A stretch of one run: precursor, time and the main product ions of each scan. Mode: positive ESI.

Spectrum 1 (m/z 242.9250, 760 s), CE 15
(130.0537,18%) (132.0800,36%) (143.0722,34%) (143.8826,19%) (149.0685,19%)
(163.0951,21%) (163.1027,30%) (168.1024,22%) (173.9371,100%) (176.1115,21%)
(185.1065,15%) (187.0990,15%) (197.1187,15%) (202.1331,22%) (203.1336,13%)
(203.1594,20%) (205.7977,18%) (209.1093,25%) (213.1454,17%) (215.1044,24%)
(224.1316,18%)

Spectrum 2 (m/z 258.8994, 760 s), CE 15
(109.1005,33%) (122.1045,62%) (143.0737,64%) (143.0813,42%) (150.1055,42%)
(158.0698,36%) (160.0834,49%) (163.0768,31%) (177.1132,53%) (185.0970,100%)
(191.1306,73%) (201.1366,76%) (203.1177,76%) (213.1290,42%) (214.1246,31%)
(218.1422,42%) (231.1927,60%) (232.0864,42%) (242.1523,78%)

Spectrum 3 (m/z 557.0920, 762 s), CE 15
(160.8751,8%) (164.9222,8%) (169.1039,9%) (211.2583,10%) (212.8496,8%)
(226.9486,9%) (254.9237,9%) (267.8165,8%) (269.0732,14%) (269.8641,9%)
(298.3440,8%) (327.0326,9%) (332.1859,9%) (333.2185,10%) (372.9300,8%)
(375.1038,9%) (382.8618,17%) (387.7555,9%) (397.3206,9%) (412.6800,8%)
(416.3323,16%) (417.4370,11%) (421.7328,8%) (424.0162,9%) (424.0340,11%)
(434.8308,11%) (440.7336,14%) (456.0569,9%) (469.7669,10%) (495.5834,11%)
(505.5381,11%) (513.3978,12%) (521.4860,9%) (539.3641,11%) (543.9111,8%)
(557.0919,100%)

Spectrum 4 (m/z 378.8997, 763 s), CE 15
(144.0840,52%) (151.9559,27%) (155.0713,100%) (158.9225,85%) (178.1102,35%)
(178.1876,29%) (180.9842,73%) (186.0928,30%) (278.0333,26%) (324.9807,45%)
(341.1068,27%) (341.1563,82%) (372.3925,30%)

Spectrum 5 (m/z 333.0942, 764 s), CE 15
(119.0852,63%) (123.0626,46%) (149.1224,71%) (157.1013,44%) (161.0995,56%)
(161.1096,34%) (163.0955,100%) (174.1260,78%) (199.1457,68%) (200.8658,80%)
(209.1067,37%) (236.0558,63%) (239.9635,76%) (258.0038,68%) (283.8621,46%)
(291.1855,80%)

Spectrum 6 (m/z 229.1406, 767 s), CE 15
(104.0461,18%) (110.9184,15%) (147.0925,40%) (148.0889,100%) (157.0298,37%)
(158.0917,22%) (161.0961,41%) (162.0917,27%) (167.9252,15%) (173.1079,31%)
(173.1474,38%) (174.1014,16%) (174.1251,19%) (177.8373,19%) (186.1160,32%)
(187.1246,15%) (204.1082,31%) (212.0683,19%) (214.1685,16%) (229.1413,53%)

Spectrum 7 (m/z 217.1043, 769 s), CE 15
(126.0431,31%) (132.0810,39%) (143.0704,35%) (158.0703,100%) (160.0894,28%)
(161.0680,33%) (163.0353,48%) (178.1124,41%) (190.9842,59%) (199.0904,54%)
(202.7867,35%)

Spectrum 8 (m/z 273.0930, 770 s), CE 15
(105.9123,57%) (107.9791,59%) (110.0830,39%) (118.9800,100%) (119.0588,57%)
(119.9594,50%) (123.9902,52%) (125.0926,52%) (138.0447,43%) (138.9523,50%)
(139.0549,36%) (146.0938,36%) (158.1083,36%) (165.9571,52%) (169.0772,91%)
(173.0791,55%) (174.1036,43%) (176.0183,52%) (176.1563,36%) (178.0339,43%)
(178.0483,66%) (181.0795,34%) (192.7768,43%) (197.8447,39%) (203.7772,57%)
(209.8146,75%) (215.0674,52%) (222.7893,39%) (225.8268,48%) (228.9122,75%)
(229.8311,34%) (245.1389,36%) (249.2399,36%) (250.0618,41%) (254.1801,57%)
(269.9803,57%)

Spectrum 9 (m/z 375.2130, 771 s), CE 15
(112.8940,36%) (134.0971,85%) (136.1059,44%) (148.0821,44%) (209.1247,72%)
(225.0081,41%) (255.2251,69%) (266.9545,59%) (295.7223,49%) (297.2379,59%)
(313.1582,100%) (313.8502,64%) (328.7601,54%) (348.3980,95%) (372.3237,36%)

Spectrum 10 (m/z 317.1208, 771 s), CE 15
(106.0653,16%) (140.0905,24%) (147.0073,13%) (152.1243,14%) (155.0695,15%)
(163.1312,23%) (170.1004,14%) (184.1035,19%) (220.1376,24%) (256.9573,19%)
(280.0832,13%) (301.1342,14%) (317.1209,100%)

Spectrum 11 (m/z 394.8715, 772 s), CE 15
(120.0709,42%) (259.7372,100%) (265.0614,58%) (298.0903,94%) (305.1883,52%)
(322.2227,97%) (355.2729,58%)

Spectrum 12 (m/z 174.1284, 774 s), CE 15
(103.9370,75%) (108.0647,65%) (111.9138,29%) (117.0558,29%) (118.0641,36%)
(120.0146,100%) (123.1506,61%) (124.0146,54%) (130.1392,31%) (131.0858,29%)
(132.0800,40%) (134.1343,73%) (136.0974,41%) (137.1104,36%) (143.1103,40%)
(145.0738,54%) (149.1253,82%) (151.1658,48%) (158.0918,33%) (159.1032,54%)
(163.0961,40%) (166.1230,59%) (167.8478,77%)

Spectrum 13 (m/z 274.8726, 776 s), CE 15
(100.0771,44%) (113.0740,44%) (121.0652,50%) (151.0613,50%) (176.1055,45%)
(200.1020,55%) (201.0417,99%) (201.0492,100%)

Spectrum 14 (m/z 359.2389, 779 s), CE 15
(122.9243,8%) (147.8587,7%) (183.0682,7%) (206.9845,7%) (221.0441,7%)
(264.0721,10%) (266.1256,7%) (279.0838,6%) (281.7461,8%) (292.8108,10%)
(302.7534,11%) (310.7224,13%) (337.3323,11%) (337.9895,8%) (359.2418,100%)

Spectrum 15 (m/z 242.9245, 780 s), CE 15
(113.1158,35%) (138.8751,100%) (153.0583,45%) (158.0816,62%) (161.1082,52%)
(162.0648,38%) (162.1055,80%) (171.1030,40%) (173.1050,60%) (184.0976,48%)
(187.0943,35%) (200.1230,88%) (204.1268,72%) (206.1276,62%) (227.1309,40%)

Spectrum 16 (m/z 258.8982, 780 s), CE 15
(121.0748,33%) (143.1098,39%) (155.0820,35%) (158.0711,28%) (165.9430,26%)
(169.0766,46%) (170.0950,38%) (172.0849,45%) (185.1041,35%) (185.1198,23%)
(187.1256,38%) (189.0835,22%) (190.1574,46%) (199.0754,100%) (203.1557,22%)
(203.1943,23%) (216.1425,28%) (224.1211,35%) (244.1411,22%) (247.0421,49%)

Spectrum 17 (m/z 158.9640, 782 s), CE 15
(109.0772,42%) (110.8717,60%) (116.0626,60%) (122.0695,75%) (122.0913,38%)
(127.0461,100%) (131.0707,38%) (135.9188,73%) (144.9199,67%) (146.0719,62%)
(150.9602,62%)

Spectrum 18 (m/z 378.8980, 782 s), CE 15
(105.0346,50%) (113.0966,56%) (133.0656,61%) (139.1713,58%) (174.1071,44%)
(177.9462,61%) (184.8900,58%) (253.9872,61%) (269.1927,39%) (278.3102,39%)
(290.1592,78%) (291.7887,42%) (297.9115,56%) (297.9946,58%) (322.2996,100%)
(323.7220,81%) (346.1627,61%) (352.8050,53%) (353.1927,53%) (354.1133,78%)
(355.9535,81%) (362.9497,50%) (372.4440,42%)

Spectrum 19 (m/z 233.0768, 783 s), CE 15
(124.0746,37%) (132.0794,37%) (133.0777,73%) (134.0971,56%) (143.0827,34%)
(144.0851,46%) (150.0780,37%) (155.2018,68%) (157.8815,65%) (160.1021,100%)
(161.0929,39%) (172.1151,46%) (173.1294,34%) (174.1301,39%) (175.1266,68%)
(178.8803,41%) (180.0837,63%) (189.1371,61%) (191.1044,37%) (193.1467,54%)
(201.0472,41%) (203.2379,80%)

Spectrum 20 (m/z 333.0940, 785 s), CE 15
(117.0688,43%) (119.0850,50%) (169.0771,40%) (185.1130,34%) (200.0429,40%)
(215.0585,31%) (234.0988,39%) (240.2724,23%) (241.2789,25%) (252.0703,53%)
(257.0246,29%) (263.0900,29%) (292.1516,36%) (311.0771,61%) (311.0878,100%)

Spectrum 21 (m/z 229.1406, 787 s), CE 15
(101.9575,57%) (105.0445,62%) (106.0428,44%) (107.0605,100%) (131.0618,36%)
(132.0534,36%) (133.0805,31%) (144.0676,67%) (144.0835,33%) (148.0887,64%)
(149.0881,46%) (150.0750,28%) (150.1043,25%) (158.0701,28%) (169.0772,31%)
(174.1259,26%) (175.1006,34%) (175.9674,25%) (184.1094,46%) (187.1107,71%)
(188.0926,37%) (188.1144,36%) (189.1106,56%) (189.1159,35%) (189.1387,23%)
(190.0284,31%) (212.2386,26%) (225.9188,31%) (229.1417,92%)

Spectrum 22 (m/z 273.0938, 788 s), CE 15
(122.9243,46%) (145.0770,51%) (172.0485,37%) (174.9969,85%) (176.1327,63%)
(176.1445,54%) (180.0761,46%) (181.0823,78%) (189.1163,100%) (191.1208,59%)
(195.0980,49%) (199.0989,49%) (213.1122,37%) (221.2066,51%) (228.8228,49%)
(242.1890,37%) (260.1366,44%) (273.0927,98%)

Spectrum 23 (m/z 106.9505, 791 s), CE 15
(106.7866,100%)

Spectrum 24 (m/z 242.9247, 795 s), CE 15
(108.8561,15%) (113.1051,22%) (115.9435,10%) (116.8702,9%) (118.0649,17%)
(119.9715,10%) (121.0721,18%) (121.1056,10%) (123.8891,9%) (124.0859,100%)
(128.8456,11%) (133.0647,11%) (135.0276,10%) (135.9705,18%) (139.8772,9%)
(148.0854,14%) (153.9193,13%) (159.0921,10%) (161.0684,15%) (161.1028,11%)
(166.0229,14%) (170.1872,16%) (171.8649,15%) (175.0546,18%) (179.8427,13%)
(182.1892,25%) (182.9399,13%) (183.1912,9%) (184.8990,10%) (188.1147,12%)
(189.9063,12%) (193.1220,15%) (199.8744,15%) (216.0662,13%) (222.2604,11%)
(236.1207,10%)

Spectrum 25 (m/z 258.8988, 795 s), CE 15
(119.0732,56%) (119.9593,41%) (134.1343,46%) (135.0427,52%) (137.0806,28%)
(148.0890,41%) (149.0614,28%) (158.0972,22%) (159.0874,100%) (160.0833,33%)
(161.0928,35%) (162.0777,24%) (163.0947,59%) (168.0740,22%) (170.1342,27%)
(175.1006,46%) (181.7859,38%) (184.9068,24%) (201.1142,41%) (206.1175,59%)
(215.0927,43%) (228.0821,25%) (229.1260,30%) (242.1937,40%) (244.2056,36%)

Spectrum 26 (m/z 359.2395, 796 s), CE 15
(109.1452,7%) (156.1030,3%) (163.0205,3%) (172.0346,3%) (205.1145,4%)
(213.0564,3%) (222.9917,3%) (237.2391,5%) (249.0238,5%) (262.0952,5%)
(290.1404,3%) (310.9499,4%) (312.3348,4%) (313.2006,4%) (315.1375,5%)
(316.1985,6%) (327.1357,5%) (350.2453,7%) (359.2399,100%)

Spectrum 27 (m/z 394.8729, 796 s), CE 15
(122.9224,73%) (125.0667,51%) (185.1101,39%) (188.1172,39%) (190.1579,100%)
(200.9677,55%) (237.0056,31%) (270.0607,90%) (326.8434,43%) (329.1503,29%)
(330.2337,33%) (332.1368,71%) (353.1400,31%) (385.3720,45%) (386.8889,33%)

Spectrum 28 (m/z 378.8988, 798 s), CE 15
(101.1014,54%) (111.0482,52%) (130.1449,75%) (137.8581,85%) (143.0761,52%)
(152.8352,61%) (152.9972,51%) (191.0294,52%) (200.8024,98%) (203.8429,66%)
(208.0233,54%) (221.0831,54%) (230.0247,57%) (237.1448,54%) (267.0732,77%)
(271.1809,67%) (274.0702,72%) (276.0178,59%) (277.7599,64%) (278.3042,57%)
(281.1809,61%) (296.7417,61%) (306.0979,52%) (310.8972,89%) (316.0926,74%)
(328.8191,72%) (337.8107,62%) (341.1015,57%) (351.0222,64%) (352.2576,52%)
(356.3965,80%) (358.6759,62%) (358.9007,77%) (367.8857,57%) (373.3636,67%)
(375.4036,100%)

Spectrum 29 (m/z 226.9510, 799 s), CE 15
(143.0656,22%) (145.0383,18%) (146.0853,21%) (148.0810,13%) (149.1214,27%)
(167.0705,15%) (173.1079,12%) (189.1140,69%) (189.9583,23%) (190.1182,20%)
(196.1149,11%) (198.1235,24%) (200.1186,15%) (210.1279,38%) (213.1115,100%)
(215.1147,15%) (223.8758,31%)

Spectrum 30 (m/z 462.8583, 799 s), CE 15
(102.8488,23%) (106.9488,21%) (122.9219,100%) (122.9266,21%) (123.9408,27%)
(174.9401,71%) (190.9089,45%) (216.8371,31%) (224.9359,33%) (228.0722,23%)
(242.8825,28%) (261.0882,44%) (268.8592,18%) (326.9754,31%) (332.1786,26%)
(371.2048,27%) (385.2926,21%) (385.8268,47%) (407.0428,21%) (431.2939,19%)
(448.3602,26%)

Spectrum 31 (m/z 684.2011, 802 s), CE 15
(106.9500,8%) (122.9220,11%) (124.9229,21%) (139.0791,11%) (147.0660,29%)
(207.0328,36%) (221.0840,100%) (225.0417,14%) (267.0000,38%) (272.8540,8%)
(281.0474,20%) (281.0547,15%) (284.2628,8%) (324.9835,13%) (341.0112,54%)
(341.0184,95%) (341.0247,35%) (342.0162,60%) (343.0142,26%) (348.3990,8%)
(355.0688,54%) (356.0763,11%) (357.0697,10%) (400.9794,8%) (400.9887,18%)
(421.7074,8%) (429.0883,77%) (430.0864,42%) (431.0849,20%) (474.9981,10%)
(489.0527,9%) (500.4960,10%) (507.0596,8%) (521.4127,8%) (639.6400,9%)
(684.2000,18%)

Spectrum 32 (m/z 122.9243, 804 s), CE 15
(108.0554,100%)

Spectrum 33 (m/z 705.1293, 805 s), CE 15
(140.9160,44%) (158.9185,37%) (184.0765,64%) (204.0850,37%) (214.9174,41%)
(317.7112,37%) (323.1176,50%) (328.7875,37%) (332.8342,34%) (355.2805,44%)
(362.8480,60%) (393.2985,59%) (396.7224,36%) (403.2148,36%) (430.9111,71%)
(437.7248,34%) (450.1487,34%) (467.2295,41%) (474.7845,43%) (480.6899,41%)
(488.1857,51%) (494.8052,46%) (495.5219,37%) (505.4061,49%) (510.8897,49%)
(516.6873,100%) (542.1573,51%) (547.3885,64%) (560.2946,34%) (572.1907,49%)
(585.2347,44%) (585.6392,59%) (595.2022,46%) (637.8314,37%) (659.5547,39%)
(668.2986,34%)

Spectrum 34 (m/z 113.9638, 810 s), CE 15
(102.3142,74%) (104.7782,84%) (106.1508,48%) (110.4553,100%)

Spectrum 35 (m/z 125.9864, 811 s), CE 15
(119.5470,100%)

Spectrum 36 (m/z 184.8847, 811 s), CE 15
(100.9564,53%) (101.9480,39%) (102.9438,9%) (126.4498,100%)

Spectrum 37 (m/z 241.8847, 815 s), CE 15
(101.9851,34%) (110.9652,26%) (113.9401,23%) (115.9282,26%) (116.9740,27%)
(121.9029,34%) (140.8705,26%) (149.1329,21%) (156.8916,37%) (182.0718,37%)
(182.9098,33%) (183.8751,31%) (191.0399,49%) (195.1878,29%) (201.9722,100%)

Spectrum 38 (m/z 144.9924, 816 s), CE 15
(102.9531,27%) (103.9535,41%) (104.0102,100%) (104.9566,25%) (105.9556,32%)

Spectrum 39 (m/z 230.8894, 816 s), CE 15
(115.8834,18%) (128.9429,37%) (131.8962,50%) (132.9017,28%) (133.9067,17%)
(134.8934,100%) (140.9172,31%) (143.0723,30%) (146.8911,24%) (146.9032,31%)
(149.9057,28%) (150.9108,65%) (150.9160,25%) (151.9052,25%) (160.0847,18%)
(168.8939,16%) (168.9281,43%) (171.8614,21%) (172.9180,20%) (175.1284,38%)
(175.9247,17%) (178.9138,29%) (181.0823,19%) (187.1125,33%) (188.1147,17%)
(189.1161,21%) (193.9329,19%) (202.0803,31%) (214.8590,26%) (220.7517,27%)

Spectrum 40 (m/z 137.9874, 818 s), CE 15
(102.4746,26%) (104.6525,22%) (106.0241,21%) (109.5942,100%) (114.2245,17%)
(117.2816,47%) (119.4757,23%) (120.7682,34%) (121.0776,29%) (121.6266,29%)
(126.4530,26%) (128.9857,68%) (133.7596,28%)

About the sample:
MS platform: Waters SYNAPT G2-S
